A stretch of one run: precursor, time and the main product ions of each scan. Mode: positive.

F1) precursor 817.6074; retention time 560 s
117.092 (85); 157.124 (63); 175.135 (79); 233.174 (100); 447.295 (58); 505.334 (60); 525.352 (56); 679.461 (56); 737.501 (69); 795.543 (63)

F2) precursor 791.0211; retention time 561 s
101.072 (17); 117.092 (14); 186.124 (14); 233.177 (24); 409.263 (14); 756.526 (100); 757.029 (72); 757.528 (39); 758.532 (20); 788.561 (19)

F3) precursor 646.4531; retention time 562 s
117.092 (89); 175.136 (57); 389.251 (40); 438.288 (37); 438.787 (36); 447.293 (100); 505.336 (65); 525.852 (52); 563.375 (43); 621.417 (83)

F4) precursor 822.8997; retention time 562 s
389.249 (52); 409.266 (45); 438.287 (45); 447.291 (66); 467.309 (45); 496.329 (46); 505.333 (42); 679.460 (50); 795.540 (44); 822.902 (100)

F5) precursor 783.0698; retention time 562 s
117.095 (29); 173.154 (100); 174.161 (23); 175.135 (48); 231.195 (42); 233.176 (33); 369.260 (30); 429.278 (24); 756.523 (29); 757.032 (32)

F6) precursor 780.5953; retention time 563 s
115.113 (19); 117.093 (23); 159.138 (10); 173.154 (100); 175.133 (18); 231.196 (20); 233.173 (21); 371.242 (14); 427.301 (10); 429.280 (17)

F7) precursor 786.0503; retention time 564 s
115.111 (7); 157.120 (5); 173.154 (21); 174.157 (7); 231.196 (8); 311.219 (7); 369.263 (5); 429.285 (6); 501.282 (5); 786.051 (100)

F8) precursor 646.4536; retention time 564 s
87.046 (47); 117.091 (48); 380.242 (51); 389.250 (89); 438.282 (48); 447.292 (44); 467.311 (62); 505.334 (100); 563.376 (92); 576.494 (44)

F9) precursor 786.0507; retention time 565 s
115.113 (6); 117.091 (5); 173.154 (19); 174.159 (5); 175.132 (4); 231.195 (7); 311.219 (4); 369.262 (5); 371.241 (6); 786.050 (100)

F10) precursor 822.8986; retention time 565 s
389.252 (38); 409.266 (50); 438.287 (49); 447.293 (38); 467.308 (53); 505.335 (38); 554.371 (43); 621.416 (38); 737.500 (42); 822.898 (100)

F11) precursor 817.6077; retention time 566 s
117.093 (55); 175.133 (100); 233.175 (74); 389.250 (58); 438.290 (58); 447.293 (79); 563.376 (65); 679.460 (63); 737.501 (71); 795.545 (65)

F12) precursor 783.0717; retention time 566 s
115.113 (39); 117.093 (31); 173.155 (100); 175.134 (16); 185.135 (15); 214.156 (16); 231.196 (34); 233.175 (19); 289.238 (11); 429.283 (15)

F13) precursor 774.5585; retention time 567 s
115.113 (42); 117.093 (37); 173.155 (100); 231.196 (37); 233.176 (33); 262.251 (19); 311.219 (21); 369.262 (22); 371.243 (20); 427.307 (16)

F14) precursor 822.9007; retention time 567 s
389.252 (45); 438.285 (36); 438.788 (31); 447.293 (41); 467.309 (74); 505.332 (33); 525.352 (49); 679.461 (37); 795.540 (46); 822.898 (100)

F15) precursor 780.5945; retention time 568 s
115.113 (37); 117.092 (30); 173.155 (100); 174.158 (11); 175.134 (14); 231.197 (39); 233.175 (21); 289.238 (11); 371.240 (11); 429.283 (13)

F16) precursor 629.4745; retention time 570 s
233.113 (6); 307.188 (5); 317.173 (100); 318.175 (18); 345.206 (5); 347.217 (11); 375.261 (5); 626.499 (10); 627.493 (7); 629.472 (26)

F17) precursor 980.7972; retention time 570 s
283.264 (100); 284.267 (21); 311.295 (95); 312.298 (26); 980.795 (20)

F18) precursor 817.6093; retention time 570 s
117.092 (88); 233.175 (100); 496.332 (60); 505.333 (60); 563.376 (62); 621.417 (71); 679.461 (62); 785.549 (85); 786.046 (90); 795.542 (80)

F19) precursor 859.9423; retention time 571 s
117.091 (100); 175.134 (58); 389.250 (48); 447.293 (47); 467.305 (58); 505.334 (50); 525.345 (55); 563.373 (47); 679.461 (51); 795.543 (67)

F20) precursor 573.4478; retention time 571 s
123.049 (8); 158.089 (7); 227.199 (22); 233.116 (100); 234.122 (8); 263.160 (8); 291.195 (24); 533.391 (8); 571.434 (8); 573.448 (34)

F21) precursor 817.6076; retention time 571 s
117.092 (94); 175.133 (95); 233.174 (100); 447.293 (93); 467.310 (77); 505.333 (73); 563.373 (77); 679.459 (78); 785.547 (91); 786.048 (88)

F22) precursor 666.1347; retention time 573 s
115.077 (44); 175.133 (100); 233.179 (59); 371.245 (48); 389.251 (63); 447.293 (62); 467.315 (56); 496.320 (49); 505.333 (51); 621.424 (47)

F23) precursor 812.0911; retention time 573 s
115.114 (30); 117.092 (49); 173.154 (100); 175.134 (41); 231.196 (34); 233.178 (36); 255.230 (63); 283.264 (44); 737.505 (25); 785.541 (31)

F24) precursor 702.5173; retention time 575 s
115.114 (18); 117.093 (26); 173.154 (100); 231.198 (25); 233.175 (18); 311.276 (21); 391.247 (18); 401.228 (29); 447.284 (24); 702.521 (20)

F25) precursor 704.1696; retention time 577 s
115.114 (43); 117.092 (45); 173.153 (100); 195.970 (55); 231.191 (60); 233.174 (76); 283.265 (58); 291.216 (42); 371.244 (48); 701.488 (51)

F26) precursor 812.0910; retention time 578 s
115.112 (38); 117.092 (25); 173.154 (100); 175.133 (19); 185.134 (19); 214.156 (21); 231.195 (40); 233.175 (24); 289.237 (13); 429.281 (13)

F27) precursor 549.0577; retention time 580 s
117.092 (95); 173.154 (100); 174.159 (80); 282.145 (72); 298.355 (95); 311.225 (63); 388.276 (60); 427.310 (71); 429.282 (66); 487.318 (60)

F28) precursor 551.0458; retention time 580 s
157.127 (10); 173.154 (18); 298.342 (13); 299.351 (11); 369.261 (23); 429.275 (11); 495.847 (11); 543.378 (11); 549.267 (13); 551.043 (100)

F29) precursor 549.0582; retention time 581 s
101.097 (59); 115.103 (57); 152.971 (63); 173.153 (100); 273.166 (66); 298.345 (73); 301.157 (61); 387.265 (70); 429.291 (59); 503.341 (64)

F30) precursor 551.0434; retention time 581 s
117.094 (15); 209.078 (9); 311.222 (9); 333.206 (14); 369.265 (10); 389.305 (10); 408.282 (10); 463.313 (9); 524.348 (10); 551.045 (100)

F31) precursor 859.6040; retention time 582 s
117.091 (64); 175.133 (89); 291.217 (69); 438.290 (63); 467.307 (68); 496.328 (72); 505.341 (100); 621.414 (85); 737.498 (79); 796.540 (63)

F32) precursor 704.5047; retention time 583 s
115.112 (17); 173.153 (100); 175.132 (16); 214.159 (20); 233.175 (20); 369.262 (19); 371.240 (18); 391.242 (22); 445.311 (16); 701.532 (18)

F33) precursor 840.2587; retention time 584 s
117.093 (100); 173.152 (97); 175.134 (75); 233.175 (74); 371.242 (76); 409.270 (87); 447.293 (80); 467.806 (72); 563.377 (69); 795.540 (72)

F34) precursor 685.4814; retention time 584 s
117.093 (28); 175.131 (19); 389.250 (20); 403.244 (18); 505.329 (16); 563.375 (17); 621.419 (18); 679.460 (16); 680.464 (17); 683.542 (100)

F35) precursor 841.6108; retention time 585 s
115.112 (31); 117.093 (41); 173.155 (100); 175.133 (44); 231.195 (41); 233.175 (39); 291.215 (29); 467.312 (38); 505.332 (38); 525.348 (42)

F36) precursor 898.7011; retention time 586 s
283.261 (9); 284.264 (7); 311.293 (6); 312.301 (7); 313.299 (5); 814.558 (6); 841.612 (4); 895.073 (4); 895.665 (4); 898.703 (100)

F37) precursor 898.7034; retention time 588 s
117.092 (3); 283.263 (9); 284.267 (12); 285.275 (3); 311.297 (11); 312.297 (6); 313.301 (6); 894.707 (4); 894.747 (3); 898.702 (100)

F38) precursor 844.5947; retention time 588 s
115.113 (10); 173.154 (33); 231.197 (11); 283.265 (8); 429.286 (8); 841.578 (12); 841.912 (15); 842.248 (19); 842.582 (11); 844.594 (100)

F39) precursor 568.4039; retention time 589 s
117.092 (75); 173.155 (100); 211.096 (46); 216.925 (45); 369.265 (96); 371.245 (58); 429.289 (52); 447.298 (48); 487.323 (51); 563.383 (45)

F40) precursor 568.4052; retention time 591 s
173.154 (100); 231.194 (31); 313.201 (28); 323.147 (30); 371.235 (54); 379.258 (40); 429.280 (34); 505.328 (28); 559.387 (29); 563.386 (41)

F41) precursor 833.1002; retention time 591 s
115.113 (52); 117.092 (37); 173.155 (100); 175.134 (57); 231.195 (63); 233.175 (40); 307.259 (26); 371.240 (26); 447.295 (27); 467.307 (30)

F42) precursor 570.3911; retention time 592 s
165.094 (6); 173.155 (14); 174.156 (5); 313.200 (5); 369.259 (8); 427.223 (5); 445.320 (7); 448.293 (5); 505.334 (5); 570.392 (100)

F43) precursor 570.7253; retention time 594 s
173.158 (8); 195.967 (9); 311.219 (9); 313.202 (8); 369.262 (11); 370.255 (7); 485.363 (7); 524.359 (7); 563.376 (7); 570.722 (100)

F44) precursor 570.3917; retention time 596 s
116.111 (6); 173.153 (24); 174.158 (8); 219.102 (5); 369.261 (8); 371.236 (8); 467.360 (6); 504.366 (6); 563.380 (11); 570.389 (100)

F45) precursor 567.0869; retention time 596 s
115.114 (72); 173.154 (71); 233.178 (57); 262.215 (51); 310.311 (59); 371.244 (66); 429.285 (100); 505.332 (78); 563.377 (77); 564.601 (56)

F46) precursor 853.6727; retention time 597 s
226.953 (31); 283.264 (15); 311.289 (9); 311.923 (8); 312.300 (9); 362.929 (11); 498.916 (9); 525.377 (8); 851.519 (10); 853.674 (100)

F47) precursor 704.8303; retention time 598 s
90.976 (7); 158.964 (26); 226.953 (100); 227.957 (9); 294.939 (6); 331.216 (7); 362.926 (22); 430.914 (9); 473.992 (6); 701.417 (6)

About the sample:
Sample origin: Homo sapiens
Instrument: maXis
This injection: material: hand skin swab; time: lab visit; clinical group: transplant recipients, chronic illness; extract: methanol 100%; side: Right; method: reverse phase C18, ESI positive, maXis Impact HD; treatment: immunosuppressant therapy after organ transplant
Data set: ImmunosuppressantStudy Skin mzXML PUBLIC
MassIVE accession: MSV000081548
